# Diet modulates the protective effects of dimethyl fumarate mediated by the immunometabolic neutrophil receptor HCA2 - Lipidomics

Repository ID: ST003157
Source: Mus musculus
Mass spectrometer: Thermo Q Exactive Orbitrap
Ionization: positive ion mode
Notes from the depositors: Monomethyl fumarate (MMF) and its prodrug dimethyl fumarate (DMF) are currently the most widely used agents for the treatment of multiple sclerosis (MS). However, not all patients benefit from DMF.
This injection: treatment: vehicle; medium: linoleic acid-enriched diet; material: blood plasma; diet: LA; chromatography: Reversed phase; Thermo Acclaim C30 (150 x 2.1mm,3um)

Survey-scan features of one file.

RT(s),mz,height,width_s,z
352,866.822,4.0e5,46,-
352,844.055,3.4e5,55,-
352,888.080,3.2e5,25,2
352,898.590,3.2e5,31,2
352,881.072,3.1e5,46,2
352,1126.067,2.8e5,29,-
352,1125.734,2.8e5,33,-
352,870.317,2.8e5,35,2
352,1169.423,2.7e5,32,3
352,757.434,2.7e5,11,-
352,856.569,2.7e5,19,-
352,1081.370,2.5e5,22,-
352,309.278,2.5e5,85,-
352,1095.375,2.4e5,42,-
352,893.337,2.3e5,30,-
352,881.324,2.2e5,61,1
352,1090.045,2.2e5,26,3
352,882.578,2.2e5,26,-
352,1080.700,2.1e5,54,-
352,893.587,2.1e5,31,-
352,419.315,2.1e5,12,-
354,800.279,6.4e5,36,1
354,855.312,5.0e5,47,2
354,845.061,3.9e5,23,2
354,855.061,3.8e5,55,2
354,632.464,3.4e5,22,1
354,1140.408,2.5e5,33,3
354,848.052,2.3e5,27,2
354,1076.373,2.1e5,34,3
354,867.075,2.1e5,14,-
357,676.490,1.2e7,13,1
357,580.433,1.1e7,13,1
357,698.472,2.7e6,16,1
357,602.415,2.4e6,14,1
357,822.292,7.5e5,40,1
357,665.496,5.6e5,24,-
357,1046.017,4.5e5,39,3
357,834.054,3.8e5,23,2
357,877.325,3.5e5,50,2
357,766.460,3.0e5,12,-
357,767.008,2.6e5,34,2
357,1066.695,2.3e5,35,1
357,1155.418,2.3e5,33,-
357,597.412,2.2e5,10,-
360,726.506,9.2e6,12,1
360,748.488,1.8e6,10,1
360,789.273,6.2e5,37,1
360,811.537,6.0e5,45,2
360,811.286,5.7e5,46,1
360,844.306,5.3e5,49,1
360,1215.720,5.1e5,9,1
360,1061.363,4.7e5,32,1
360,1061.698,3.7e5,22,1
360,778.015,3.4e5,55,2
360,773.551,3.2e5,29,-
360,1060.693,3.2e5,46,-
360,1062.034,2.9e5,28,1
360,1023.006,2.5e5,28,-
360,1055.683,2.3e5,9,-
360,1237.701,2.2e5,9,-
360,1081.705,2.2e5,31,-
360,1075.368,2.2e5,45,3
360,1007.995,2.1e5,34,3
363,666.493,8.5e5,14,-
363,1031.342,5.3e5,50,3
363,800.028,4.9e5,56,2
363,789.524,4.7e5,40,2
363,822.041,3.7e5,62,-
363,822.795,3.6e5,48,2
363,756.002,2.4e5,63,-
363,913.268,2.3e5,22,-
363,993.320,2.0e5,31,3
365,1016.667,6.3e5,46,3
365,778.267,5.3e5,33,2
365,604.460,3.0e5,10,-
365,978.644,2.2e5,58,-
366,1001.992,6.5e5,56,1
366,562.449,3.7e5,11,1
366,1047.359,3.6e5,26,-
366,606.413,2.5e5,7,-
366,1066.359,2.1e5,25,-
368,780.553,1.3e6,15,1
368,1047.694,3.3e5,33,3
368,789.775,3.1e5,40,2
368,779.021,2.6e5,43,2
368,475.297,2.4e5,7,-
368,592.460,2.2e5,9,-
368,1037.345,2.1e5,27,-
370,649.528,2.5e6,13,1
370,1018.681,4.0e5,25,-
370,804.543,3.1e5,11,1
370,826.521,2.7e5,7,1
370,964.306,2.4e5,40,-
371,792.476,9.7e5,14,1
371,671.510,9.1e5,13,1
371,1018.345,4.8e5,25,1
371,1019.015,2.4e5,19,-
373,724.488,4.5e6,14,1
375,661.528,4.8e6,10,1
375,683.510,1.4e6,10,1
